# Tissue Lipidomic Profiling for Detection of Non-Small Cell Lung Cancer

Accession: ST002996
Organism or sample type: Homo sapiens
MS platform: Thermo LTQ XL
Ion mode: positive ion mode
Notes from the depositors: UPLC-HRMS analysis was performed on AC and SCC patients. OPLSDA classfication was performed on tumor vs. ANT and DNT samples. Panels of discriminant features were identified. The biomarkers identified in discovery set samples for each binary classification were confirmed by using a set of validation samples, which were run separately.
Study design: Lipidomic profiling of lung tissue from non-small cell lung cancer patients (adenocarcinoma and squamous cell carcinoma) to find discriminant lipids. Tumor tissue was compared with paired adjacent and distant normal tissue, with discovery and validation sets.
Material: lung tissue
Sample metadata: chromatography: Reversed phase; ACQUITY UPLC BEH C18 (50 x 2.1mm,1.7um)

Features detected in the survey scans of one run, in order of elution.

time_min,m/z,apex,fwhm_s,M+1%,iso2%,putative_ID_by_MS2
0.86,544.334,2.8e7,10,31,-,
0.86,298.271,2.5e7,15,19,-,
0.86,291.249,1.6e7,11,-,-,
0.86,611.348,1.5e7,8,-,-,
0.86,567.322,1.0e7,11,55,-,
0.86,313.231,6.1e6,7,-,-,
0.90,520.334,4.9e7,12,35,-,
0.90,398.322,3.4e7,14,29,-,
0.90,284.328,8.9e6,9,-,-,
0.90,308.276,6.4e6,9,-,-,
0.92,300.286,2.0e8,12,20,2,
0.92,282.276,1.6e8,12,21,2,
0.92,330.333,6.3e7,10,22,-,
0.92,546.394,2.8e7,9,37,-,
0.92,502.368,2.2e7,8,22,-,
0.92,400.373,8.6e6,8,-,-,
0.92,342.369,7.5e6,8,-,-,
0.92,542.315,5.2e6,8,-,-,
0.92,597.549,5.2e6,6,-,-,
0.94,298.343,3.2e7,10,22,-,
0.94,424.337,2.4e7,15,33,-,
0.94,458.342,1.5e7,10,24,-,
0.94,374.358,1.4e7,9,28,-,
0.94,478.287,8.5e6,15,-,-,
0.94,523.297,7.7e6,9,-,-,
0.94,414.316,6.6e6,9,-,-,
0.96,400.337,1.6e8,8,23,4,
0.96,467.271,9.6e6,11,-,-,
0.96,479.271,6.2e6,6,-,-,
0.98,356.348,4.3e7,11,25,-,
0.98,485.282,1.8e7,11,29,-,
0.98,339.285,1.6e7,14,22,-,
0.98,313.270,1.3e7,12,-,-,
0.98,523.239,8.2e6,6,-,-,
0.98,531.268,7.0e6,8,-,-,
1.00,426.353,7.6e7,11,30,-,
1.00,511.297,1.4e7,10,37,-,
1.00,493.286,1.1e7,8,-,-,
1.00,342.332,5.7e6,8,-,-,
1.04,518.315,3.8e7,8,27,-,
1.04,534.289,3.7e7,8,24,-,
1.06,496.334,9.0e8,9,29,4,
1.06,444.363,1.1e7,13,37,-,
1.06,991.658,1.1e7,6,-,-,
1.06,530.318,6.3e6,6,-,-,
1.08,522.349,1.3e8,10,32,7,
1.10,454.288,1.1e8,10,26,4,
1.12,286.307,8.3e6,13,-,-,
1.12,352.317,7.9e6,13,-,-,
1.14,480.304,7.3e7,11,30,5,
1.14,548.365,5.6e6,8,-,-,
1.17,480.340,3.7e7,9,31,-,
1.22,583.319,1.8e7,10,42,-,
1.22,601.329,1.7e7,10,31,-,
1.22,510.351,1.5e7,13,28,-,
1.22,312.359,9.3e6,6,-,-,
1.22,506.356,5.5e6,5,-,-,
1.24,438.294,8.8e7,11,22,-,
1.24,326.375,8.4e7,10,25,-,
1.24,280.261,8.1e7,13,18,-,
1.24,482.356,6.5e7,11,28,5,
1.24,358.364,4.4e7,10,22,-,
1.24,526.309,3.0e7,12,26,-,
1.24,263.234,1.5e7,10,-,-,
1.24,533.427,9.2e6,8,-,-,
1.24,452.369,5.8e6,12,-,-,
1.26,508.372,3.1e7,11,23,-,
1.26,328.318,7.7e6,11,-,-,
1.28,464.310,2.6e7,12,31,-,
1.28,513.314,1.4e7,11,34,-,
1.28,341.302,1.2e7,15,26,-,
1.28,468.305,7.0e6,10,-,-,
1.31,428.370,1.5e8,13,27,-,
1.31,440.310,1.2e7,10,-,-,
1.33,408.289,1.5e7,16,-,-,
1.36,495.304,1.1e7,14,29,-,
1.38,554.171,1.4e7,7,41,-,
1.38,454.385,1.2e7,13,-,-,
1.38,371.098,8.4e6,7,-,-,
1.38,354.334,7.6e6,10,-,-,
1.45,256.261,5.8e7,9,14,-,
1.45,546.347,1.2e7,10,-,-,
1.45,480.400,8.0e6,9,-,-,
1.45,452.308,7.8e6,8,-,-,
1.47,524.365,6.3e8,13,31,6,
1.47,1047.722,3.8e7,8,59,19,
1.50,424.160,5.8e6,23,-,-,
1.52,1005.674,1.1e7,10,51,-,
1.54,328.317,8.6e6,12,-,-,
1.56,282.276,4.7e8,15,20,2,
1.56,482.319,2.7e8,13,26,5,
1.56,563.544,6.2e7,11,38,9,
1.56,963.630,1.4e7,12,57,-,
1.56,247.239,5.1e6,13,-,-,
1.59,265.250,1.1e7,15,26,-,
1.59,496.352,8.1e6,8,-,-,
1.65,508.371,2.4e7,12,35,-,
1.73,510.388,5.5e7,9,22,-,
1.77,466.326,1.6e8,13,24,-,
1.79,334.308,5.8e6,17,-,-,
1.87,468.343,2.8e7,15,29,-,
1.87,456.402,2.0e7,12,38,-,
1.89,482.417,6.5e6,14,-,-,
1.97,628.191,2.1e7,8,-,-,
1.97,629.191,1.6e7,6,52,26,
2.01,558.433,3.1e7,12,31,-,
2.07,567.578,5.9e6,6,-,-,
2.07,300.288,5.6e6,14,-,-,
2.12,284.293,7.3e7,14,21,-,
2.12,552.399,2.7e7,13,31,-,
2.12,594.597,8.4e6,7,-,-,
2.14,593.594,1.2e7,13,-,-,
2.18,310.308,1.4e8,15,20,3,
2.18,293.282,5.1e6,9,-,-,
2.22,536.368,5.3e6,13,-,-,
2.24,336.324,3.2e7,8,24,-,
2.24,619.609,2.0e7,13,47,-,
2.24,510.352,1.3e7,9,-,-,
2.32,457.442,5.2e6,12,-,-,
2.37,456.439,1.3e7,11,-,-,
2.53,490.424,1.2e7,14,35,-,
2.55,538.422,8.3e6,11,-,-,
2.57,494.359,7.5e6,15,-,-,
2.59,431.178,8.9e6,8,-,-,
2.73,590.453,6.9e6,13,-,-,
2.91,702.211,3.3e7,8,63,45,
2.93,934.636,2.4e7,8,62,-,
2.97,406.327,1.3e7,40,-,-,
2.97,790.554,8.6e6,19,-,-,
3.07,675.671,8.9e7,9,45,10,
3.07,360.321,1.1e7,8,-,-,
3.07,321.313,6.5e6,12,-,-,
3.09,338.339,4.1e8,14,24,3,
3.09,580.430,1.4e7,14,41,-,
3.11,312.324,9.9e6,15,-,-,
3.11,424.161,6.1e6,20,-,-,
3.11,791.556,5.8e6,12,-,-,
3.24,538.384,7.6e6,13,-,-,
3.34,484.470,1.9e7,14,41,-,
3.40,394.439,9.6e6,12,-,-,
3.44,488.392,6.5e7,8,23,6,
3.44,327.251,1.2e7,8,-,-,
3.44,493.347,8.6e6,7,-,-,
3.50,650.472,3.6e7,11,35,9,
3.50,673.524,6.9e6,14,-,-,
3.54,592.467,1.8e7,14,41,-,
3.56,385.272,1.6e7,9,29,-,
3.58,836.539,1.9e7,14,56,-,
3.58,566.452,1.2e7,12,43,-,
3.58,612.160,8.9e6,11,41,-,
3.60,819.512,6.3e6,12,67,-,
3.62,676.487,8.6e6,18,-,-,
3.69,384.345,1.5e7,53,-,-,
3.71,512.465,1.6e7,9,39,-,
3.71,538.480,5.3e6,14,-,-,
3.73,311.256,8.6e6,15,-,-,
3.75,670.464,2.6e7,9,54,-,
3.77,361.271,1.5e7,10,31,-,
3.77,795.511,7.9e6,9,55,-,
3.81,776.227,3.6e7,9,77,57,
3.81,812.538,1.7e7,13,53,-,
3.85,429.370,2.4e7,8,23,-,
3.85,661.523,6.6e6,11,-,-,
3.87,818.583,7.3e6,13,-,-,
3.91,337.271,1.2e8,12,24,-,
3.91,788.538,4.4e7,16,49,13,
3.91,771.511,2.0e7,13,-,-,
3.91,431.349,1.0e7,8,-,-,
3.91,752.517,8.4e6,19,-,-,
3.93,121.122,1.5e7,103,-,-,
3.95,719.564,1.0e7,13,-,-,
3.97,828.547,1.3e7,9,57,-,
3.97,753.499,6.5e6,6,-,-,
3.99,772.514,1.0e7,11,-,-,
3.99,366.370,6.2e6,11,-,-,
4.01,556.526,7.3e6,8,-,-,
4.01,720.567,5.6e6,14,-,-,
4.01,340.355,5.2e6,9,-,-,
4.02,608.461,1.5e7,15,-,-,
4.08,878.561,6.5e6,12,60,-,
4.12,804.547,4.5e7,22,53,-,
4.12,702.501,1.6e7,17,-,-,
4.12,335.256,8.2e6,16,-,-,
4.14,387.286,8.6e6,13,-,-,
4.20,717.548,6.7e6,8,-,-,
4.22,385.271,4.1e7,12,25,-,
4.22,778.532,2.0e7,27,62,-,
4.24,838.552,5.0e7,13,51,15,
4.24,821.525,1.4e7,13,61,-,
4.24,703.505,6.8e6,14,-,-,
4.28,870.591,8.1e6,9,59,-,
4.30,854.561,6.0e7,9,60,14,
4.30,812.535,1.3e7,14,55,-,
4.32,355.281,1.1e7,8,-,-,
4.32,521.376,6.1e6,5,-,-,
4.32,803.514,5.8e6,12,-,-,
4.34,516.421,1.2e8,9,32,7,
4.34,864.579,6.8e6,8,55,-,
4.34,327.249,6.6e6,7,-,-,
4.38,675.536,3.6e8,12,42,10,
4.38,512.498,7.8e7,13,39,7,
4.40,597.481,6.5e6,8,47,-,
4.42,786.519,5.7e6,6,-,-,
4.44,678.499,1.9e8,11,42,9,
4.44,311.254,1.7e7,15,25,-,
4.48,361.269,2.3e7,12,26,-,
4.48,814.549,2.1e7,11,55,-,
4.48,797.522,1.1e7,7,47,-,
4.52,701.550,3.5e8,16,44,10,
4.52,728.513,5.0e7,18,48,-,
4.52,747.507,1.3e7,20,51,-,
4.54,754.528,1.5e8,14,48,-,
4.54,313.270,2.6e7,15,29,-,
4.54,788.533,1.8e7,9,-,-,
4.54,764.533,1.7e7,19,36,-,
4.54,573.481,7.8e6,16,37,-,
4.55,762.519,6.8e6,16,-,-,
4.59,830.559,1.1e8,16,51,21,
4.59,594.478,2.3e7,15,33,-,
4.59,756.536,1.8e7,13,-,-,
4.59,900.548,1.2e7,11,47,-,
4.59,600.499,6.7e6,13,-,-,
4.61,339.285,1.4e8,14,24,4,
4.63,337.269,1.4e8,13,22,-,
4.63,840.580,1.7e7,15,56,-,
4.65,704.512,2.0e8,31,46,11,
4.65,790.548,8.2e7,13,41,13,
4.67,773.522,4.3e7,13,50,16,
4.69,1153.705,1.1e7,11,45,-,
4.73,808.502,7.7e6,9,65,-,
4.73,698.490,5.9e6,7,-,-,
4.77,857.575,6.7e6,30,-,-,
4.79,850.240,1.5e7,12,66,71,
4.85,540.489,1.0e7,15,41,-,
4.88,806.554,7.7e8,14,54,15,
4.88,677.547,2.7e7,8,45,-,
4.88,817.483,6.4e6,11,-,-,
4.88,727.562,6.0e6,20,-,-,
4.88,810.567,5.7e6,13,-,-,
4.90,742.526,6.3e6,24,49,-,
4.92,730.524,6.2e8,14,44,11,
4.92,790.542,6.1e7,8,-,-,
4.92,338.270,2.5e7,9,-,-,
4.92,812.527,2.5e7,10,61,-,
4.92,774.520,1.7e7,9,-,-,
4.92,716.509,1.4e7,10,52,-,
4.92,649.507,1.4e7,8,-,-,
4.92,788.506,9.1e6,13,-,-,
4.92,845.513,5.8e6,9,68,-,
4.94,780.538,7.6e8,10,53,-,
4.94,339.283,1.3e8,9,23,-,
4.94,795.500,3.5e7,9,43,19,
4.94,809.563,2.5e7,13,-,-,
4.94,623.491,2.4e7,10,39,-,
4.94,840.556,2.0e7,9,53,-,
4.94,838.543,1.8e7,8,52,-,
4.94,369.344,1.6e7,10,36,-,
4.94,363.282,1.5e7,8,-,-,
4.94,387.282,1.3e7,9,41,-,
4.94,823.530,1.0e7,7,-,-,
4.94,747.501,1.0e7,8,39,-,
4.94,834.575,7.0e6,7,-,-,
4.94,769.484,6.7e6,7,-,-,
4.96,756.540,6.8e8,22,48,14,
4.96,184.070,5.8e7,13,7,-,
4.96,599.492,2.4e7,8,37,-,
4.96,738.492,1.8e7,8,41,-,
4.96,816.557,1.0e7,7,52,-,
4.96,755.503,8.9e6,8,-,-,
4.96,876.543,8.4e6,10,72,-,
4.96,821.515,6.8e6,10,-,-,
4.96,737.497,5.5e6,6,-,-,
4.98,733.534,1.2e7,21,-,-,
4.98,124.997,7.2e6,16,-,-,
4.98,789.510,6.9e6,11,-,-,
5.00,689.546,6.1e8,9,41,10,
5.00,692.509,9.9e7,9,36,9,
5.00,721.572,1.7e7,7,42,-,
5.00,523.462,1.5e7,8,37,-,
5.04,856.571,1.1e7,35,-,-,
5.04,784.500,6.4e6,14,-,-,
5.06,902.559,9.2e6,20,74,-,
5.09,782.557,8.9e8,13,49,14,
5.09,728.568,5.7e6,24,70,-,
5.13,738.518,6.2e6,11,-,-,
5.15,719.531,1.7e7,19,25,-,
5.15,715.564,7.0e6,14,-,-,
5.15,754.587,6.6e6,12,62,-,
5.15,765.550,6.3e6,8,-,-,
5.17,768.542,2.6e7,11,48,-,
5.17,788.532,1.8e7,10,47,-,
5.17,549.480,1.2e7,19,47,-,
5.17,771.505,7.6e6,9,-,-,
5.17,816.577,6.7e6,9,-,-,
5.19,764.510,1.2e7,15,44,-,
5.22,718.528,3.7e7,19,-,-,
5.24,766.565,3.1e7,14,53,-,
5.24,814.549,1.1e7,16,49,-,
5.26,402.177,7.4e6,16,-,-,
5.28,625.509,1.7e7,30,55,-,
5.28,338.337,1.2e7,29,-,-,
5.28,740.549,1.1e7,13,38,-,
5.30,719.561,3.2e7,16,46,-,
5.30,794.558,8.9e6,12,-,-,
5.30,878.562,5.9e6,26,-,-,
5.34,738.496,9.8e6,16,45,-,
5.40,575.496,4.1e7,19,42,10,
5.40,744.544,3.7e7,19,56,-,
5.40,536.158,1.7e7,16,44,33,
5.40,760.502,9.1e6,24,-,-,
5.40,822.590,5.9e6,13,-,-,
5.45,747.507,1.2e7,15,36,-,
5.47,806.558,5.4e8,15,54,20,
5.49,764.547,2.5e7,16,51,-,
5.49,746.550,6.3e6,16,-,-,
5.51,544.450,6.2e7,12,34,7,
5.51,1194.801,9.8e6,11,85,38,
5.51,355.279,6.1e6,10,-,-,
5.53,832.573,1.0e8,13,51,15,
5.53,601.511,3.3e7,13,42,10,
5.53,790.548,2.4e7,11,51,-,
5.53,384.342,5.2e6,29,-,-,
5.56,740.512,1.9e7,11,44,-,
5.56,313.269,1.8e7,11,25,-,
5.56,858.589,1.6e7,10,51,-,
5.56,786.517,5.3e6,24,-,-,
5.58,792.580,3.5e7,9,52,13,PC O-38:6; C46H82NO7P [M+H]+
5.58,770.558,1.8e7,11,54,-,
5.58,773.521,8.2e6,15,63,-,
5.62,339.285,6.4e7,16,22,-,
5.62,492.471,6.8e6,8,-,-,
5.67,709.536,1.2e7,17,-,-,
5.69,775.536,1.0e7,13,56,-,
5.69,793.570,8.3e6,7,-,-,
5.71,184.070,4.1e7,46,8,-,
5.73,703.564,1.2e9,18,47,12,
5.73,706.527,5.9e8,14,42,10,
5.78,124.998,7.0e6,18,-,-,
5.82,518.486,5.5e6,8,-,-,
5.86,863.614,5.3e6,16,-,-,
5.90,782.557,7.3e8,16,49,-,
5.92,785.566,2.3e7,16,-,-,
5.93,764.509,1.9e7,17,38,-,
5.93,729.579,1.7e7,20,61,-,
5.93,862.611,1.1e7,18,-,-,
5.97,808.572,1.9e8,16,48,15,
6.05,732.542,7.3e8,18,45,12,
6.05,790.561,1.2e7,13,-,-,
6.05,722.500,9.6e6,12,47,-,
6.05,748.516,8.5e6,15,-,-,
6.07,790.525,8.5e6,16,69,-,
6.16,834.587,1.4e7,27,73,-,
6.18,836.530,2.0e7,16,53,-,
6.20,758.558,1.4e9,25,49,13,
6.29,700.561,5.8e6,16,-,-,
6.31,784.573,3.9e8,36,50,13,
6.33,854.561,6.3e6,14,-,-,
6.41,904.577,2.5e7,31,-,-,
6.41,906.584,5.8e6,28,-,-,
6.43,705.580,1.2e8,20,42,11,
6.43,551.495,2.4e7,32,49,-,
6.43,818.594,1.4e7,17,60,-,
6.47,740.509,4.9e7,21,50,-,
6.47,627.525,3.7e7,34,45,-,
6.49,905.581,1.3e7,36,-,-,
6.49,887.551,1.1e7,20,62,-,
6.49,690.533,8.5e6,12,-,-,
6.52,578.514,2.8e7,40,24,-,
6.61,766.563,2.2e8,21,50,-,
6.61,720.543,1.3e8,21,44,12,
6.61,577.511,6.4e7,42,-,-,
6.61,766.526,3.1e7,23,55,16,
6.61,718.585,2.0e7,17,-,-,
6.61,762.516,9.4e6,50,57,-,
6.63,793.583,2.7e7,20,-,-,
6.70,717.579,3.4e7,20,-,-,
6.72,748.516,7.2e7,24,63,-,
6.75,792.580,5.4e7,20,-,-,PC O-38:6; C46H82NO7P [M+H]+
6.75,812.532,3.4e7,39,49,-,
6.75,796.571,3.3e7,14,57,-,
6.75,692.549,1.3e7,14,-,-,
6.75,880.578,6.2e6,56,-,-,
6.77,746.558,6.7e7,25,46,9,
6.77,774.532,2.2e7,23,74,-,
6.77,716.547,1.2e7,22,44,-,
6.77,816.563,5.1e6,22,-,-,
6.80,716.512,6.0e7,28,48,16,
6.80,838.546,6.4e6,29,-,-,
6.91,768.578,3.5e8,25,49,-,
6.91,742.563,7.2e7,22,40,-,
6.91,604.529,2.0e7,46,-,-,
6.91,610.175,1.2e7,18,53,44,
6.94,794.594,3.1e8,21,51,15,
6.94,742.527,9.1e7,32,-,-,
7.03,776.541,7.6e6,50,-,-,
7.05,743.530,4.2e7,28,24,-,
7.08,772.572,7.6e7,21,54,17,
7.08,603.525,4.5e7,44,-,-,
7.08,718.561,2.6e7,27,44,11,
7.08,820.609,2.1e7,27,57,-,
